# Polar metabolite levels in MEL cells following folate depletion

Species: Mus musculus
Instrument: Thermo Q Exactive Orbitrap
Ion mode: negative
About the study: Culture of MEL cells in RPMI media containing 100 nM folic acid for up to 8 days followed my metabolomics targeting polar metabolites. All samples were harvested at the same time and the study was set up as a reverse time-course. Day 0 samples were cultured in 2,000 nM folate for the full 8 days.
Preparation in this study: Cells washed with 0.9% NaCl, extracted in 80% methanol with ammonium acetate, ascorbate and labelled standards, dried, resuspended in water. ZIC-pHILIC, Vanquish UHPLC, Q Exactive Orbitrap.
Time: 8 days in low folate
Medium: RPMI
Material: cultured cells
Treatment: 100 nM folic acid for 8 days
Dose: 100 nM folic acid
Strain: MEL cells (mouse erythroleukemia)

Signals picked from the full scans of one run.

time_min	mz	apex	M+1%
19.78	221.155	2.6e4	-
19.80	322.842	2.9e5	-
19.80	618.654	2.3e5	-
19.80	718.611	9.6e4	-
19.80	158.951	7.1e4	-
19.80	682.654	4.4e4	-
19.80	420.816	3.5e4	-
19.80	421.805	2.9e4	-
19.80	116.945	2.7e4	-
19.80	161.017	2.4e4	-
19.82	98.025	1.1e5	-
19.82	285.855	9.5e4	-
19.82	116.993	7.7e4	-
19.82	856.525	7.5e4	-
19.82	117.001	7.4e4	-
19.82	376.812	6.4e4	-
19.82	834.541	6.2e4	-
19.82	97.984	6.1e4	-
19.82	758.567	5.8e4	-
19.82	740.593	5.7e4	-
19.82	276.896	5.5e4	-
19.82	341.822	5.5e4	-
19.82	896.478	4.3e4	-
19.82	236.961	3.5e4	-
19.82	818.567	3.3e4	-
19.82	692.593	3.3e4	-
19.85	129.020	3.7e5	-
19.85	634.628	2.5e5	16
19.85	218.915	1.9e5	-
19.85	598.669	1.7e5	-
19.85	422.799	1.6e5	-
19.85	734.585	1.2e5	-
19.85	360.863	9.1e4	-
19.85	154.922	9.0e4	-
19.85	680.655	8.6e4	-
19.85	134.971	8.5e4	-
19.85	658.672	8.3e4	-
19.85	154.910	7.4e4	-
19.85	280.851	7.3e4	-
19.85	376.800	5.7e4	-
19.85	720.609	5.6e4	-
19.85	912.453	5.4e4	-
19.85	910.455	5.4e4	-
19.85	620.716	5.2e4	-
19.85	660.671	4.3e4	-
19.85	74.974	3.9e4	-
19.85	738.583	3.7e4	-
19.85	500.773	3.4e4	-
19.85	754.562	3.3e4	-
19.85	90.936	3.2e4	-
19.85	154.852	2.9e4	-
19.85	154.979	2.5e4	-
19.85	154.967	2.4e4	-
19.87	448.791	3.6e5	-
19.87	596.670	3.3e5	-
19.87	580.697	2.5e5	-
19.87	162.961	2.3e5	-
19.87	536.705	2.0e5	-
19.87	222.892	1.7e5	-
19.87	520.757	1.5e5	-
19.87	582.695	1.5e5	-
19.87	620.652	1.3e5	-
19.87	558.714	1.2e5	-
19.87	239.863	1.2e5	-
19.87	362.797	1.1e5	-
19.87	117.955	9.6e4	-
19.87	141.974	9.2e4	-
19.87	554.679	9.1e4	-
19.87	522.730	8.9e4	-
19.87	220.899	8.8e4	-
19.87	115.976	8.7e4	-
19.87	318.865	8.7e4	-
19.87	224.884	8.7e4	-
19.87	418.764	8.5e4	-
19.87	444.782	6.6e4	-
19.87	878.506	6.5e4	-
19.87	840.551	6.4e4	-
19.87	836.543	5.9e4	-
19.87	261.910	5.5e4	-
19.87	198.915	5.5e4	-
19.87	674.620	5.5e4	-
19.87	310.839	5.2e4	-
19.87	522.755	5.0e4	-
19.87	374.832	4.8e4	-
19.87	224.890	4.5e4	-
19.87	132.937	4.4e4	-
19.87	716.602	4.3e4	-
19.87	858.524	4.2e4	-
19.87	542.739	4.0e4	-
19.87	436.791	4.0e4	-
19.87	600.667	4.0e4	-
19.87	262.911	3.9e4	-
19.90	254.872	4.3e5	-
19.90	196.927	1.9e5	-
19.90	242.896	1.7e5	-
19.90	552.679	1.7e5	-
19.90	296.825	1.3e5	-
19.90	400.817	1.2e5	-
19.90	696.629	1.2e5	-
19.90	498.776	1.1e5	-
19.90	638.688	9.7e4	-
19.90	736.583	9.2e4	-
19.90	179.930	9.2e4	-
19.90	756.568	7.8e4	-
19.90	752.559	7.3e4	-
19.90	500.709	6.9e4	-
19.90	321.848	5.2e4	-
19.90	796.587	5.0e4	-
19.90	182.911	5.0e4	-
19.90	236.878	4.5e4	-
19.90	232.893	4.4e4	-
19.90	654.598	4.3e4	-
19.90	370.806	4.1e4	-
19.90	638.624	4.0e4	-
19.90	462.754	3.2e4	-
19.90	676.619	3.0e4	-
19.90	220.180	2.8e4	-
19.92	398.819	4.8e5	-
19.92	240.858	3.5e5	-
19.92	177.932	2.9e5	-
19.92	199.909	2.5e5	-
19.92	538.729	1.7e5	-
19.92	460.756	1.6e5	-
19.92	254.864	1.5e5	-
19.92	636.690	1.1e5	-
19.92	150.947	8.9e4	-
19.92	396.798	8.9e4	-
19.92	772.543	7.6e4	-
19.92	158.912	7.5e4	-
19.92	698.627	7.3e4	-
19.92	392.786	7.0e4	-
19.92	134.048	6.1e4	-
19.92	270.849	5.9e4	-
19.92	586.678	5.6e4	-
19.92	560.712	5.5e4	-
19.92	774.540	5.1e4	-
19.92	100.965	4.8e4	-
19.92	82.030	4.6e4	-
19.92	214.937	3.9e4	-
19.92	161.005	3.2e4	-
19.92	418.822	3.0e4	-
19.92	678.647	2.9e4	-
19.92	514.707	2.7e4	-
19.95	172.926	4.8e5	-
19.95	536.731	3.6e5	-
19.95	612.646	3.4e5	12
19.95	128.036	2.8e5	-
19.95	650.601	2.2e5	-
19.95	314.852	2.0e5	-
19.95	114.981	1.8e5	-
19.95	574.688	1.7e5	20
19.95	340.814	1.5e5	-
19.95	676.646	9.5e4	-
19.95	158.971	9.4e4	-
19.95	440.772	8.2e4	-
19.95	872.499	7.4e4	-
19.95	874.497	6.4e4	-
19.95	850.517	5.4e4	-
19.95	812.560	4.5e4	-
19.95	888.472	4.4e4	-
19.95	258.885	4.3e4	-
19.95	116.946	4.2e4	-
19.97	117.963	4.3e5	-
19.97	262.904	1.9e5	-
19.97	712.603	1.7e5	-
19.97	334.839	1.4e5	-
19.97	568.654	1.1e5	-
19.97	256.870	1.1e5	-
19.97	652.599	1.0e5	-
19.97	750.561	9.0e4	-
19.97	174.925	8.4e4	-
19.97	401.786	5.1e4	-
19.97	244.894	3.0e4	-
19.99	116.956	2.7e5	-
19.99	116.963	2.4e5	-
19.99	301.829	1.7e5	-
19.99	674.647	1.5e5	-
19.99	194.950	1.3e5	-
19.99	236.872	1.3e5	-
19.99	238.885	1.2e5	20
19.99	516.683	1.1e5	-
19.99	160.943	1.0e5	-
19.99	200.910	1.0e5	-
19.99	714.602	9.8e4	25
19.99	150.960	9.6e4	-
19.99	154.909	8.2e4	-
19.99	202.902	7.6e4	-
19.99	252.893	7.6e4	-
19.99	570.653	7.3e4	-
19.99	240.864	6.5e4	-
19.99	116.967	5.9e4	-
19.99	790.514	5.8e4	-
19.99	163.951	4.6e4	-
19.99	158.938	4.6e4	-
19.99	598.733	4.4e4	-
19.99	219.883	4.3e4	-
19.99	390.806	3.7e4	-
19.99	144.955	3.0e4	-
19.99	567.701	2.6e4	-
20.02	432.739	4.1e5	-
20.02	118.964	3.7e5	-
20.02	232.906	2.4e5	-
20.02	116.956	1.4e5	-
20.02	293.832	1.2e5	-
20.02	116.994	8.9e4	-
20.02	340.831	8.8e4	-
20.02	434.737	8.0e4	-
20.02	188.903	6.9e4	-
20.02	176.939	6.6e4	-
20.02	134.047	6.4e4	-
20.02	478.728	5.8e4	-
20.02	788.515	5.5e4	-
20.02	616.643	5.5e4	-
20.02	303.827	5.5e4	-
20.02	236.846	5.4e4	-
20.02	357.796	5.3e4	-
20.02	434.796	5.3e4	-
20.02	890.471	4.3e4	-
20.02	316.850	3.8e4	-
20.02	236.741	3.4e4	-
20.02	408.762	3.2e4	-
20.02	690.595	2.7e4	-
20.04	294.852	8.5e4	-
20.04	234.904	5.0e4	-
20.04	194.937	4.8e4	-
20.04	201.907	4.2e4	-
20.04	534.710	3.6e4	-
20.04	537.734	3.4e4	-
20.04	236.958	3.3e4	-
20.04	269.249	3.2e4	-
20.04	266.893	3.0e4	-
20.04	164.952	2.5e4	-
20.07	464.765	4.7e5	-
20.07	344.825	3.4e5	-
20.07	262.878	3.2e5	-
20.07	206.912	2.3e5	-
20.07	156.920	1.0e5	-
20.07	190.036	7.5e4	-
20.07	210.882	2.7e4	-
20.09	156.940	1.8e5	-
20.09	296.850	4.1e4	-
20.09	852.517	3.6e4	-
20.09	109.077	2.4e4	-
20.09	926.428	2.3e4	-
20.16	157.941	3.2e4	-
20.19	210.927	1.1e5	-
20.19	202.919	9.4e4	-
20.19	109.041	7.3e4	-
20.19	134.048	6.1e4	-
20.21	161.945	4.8e4	-
20.24	235.122	3.1e4	-
20.26	120.973	4.4e5	-
20.26	172.918	2.5e5	-
20.29	129.020	3.6e5	-
20.29	116.956	6.3e4	-
20.31	99.009	1.8e5	-
20.34	84.009	4.0e5	-
20.34	134.048	5.2e4	-
20.41	602.678	2.7e4	-
20.44	134.048	4.4e4	-
20.46	129.020	3.4e5	-
20.46	128.036	3.1e5	-
20.46	99.009	1.5e5	-
20.46	464.765	5.7e4	-
20.49	90.972	2.5e5	-
20.49	162.941	3.2e4	-
20.51	586.704	2.6e4	-
20.54	448.791	4.1e4	-
20.59	382.820	6.3e4	-
20.62	90.971	2.6e5	-
20.67	90.972	2.7e5	-
20.72	146.966	1.7e5	-
20.82	122.968	1.9e5	-
20.84	134.048	4.3e4	-
20.87	120.973	3.5e5	-
20.87	146.966	2.4e5	-
20.87	114.952	8.6e4	-
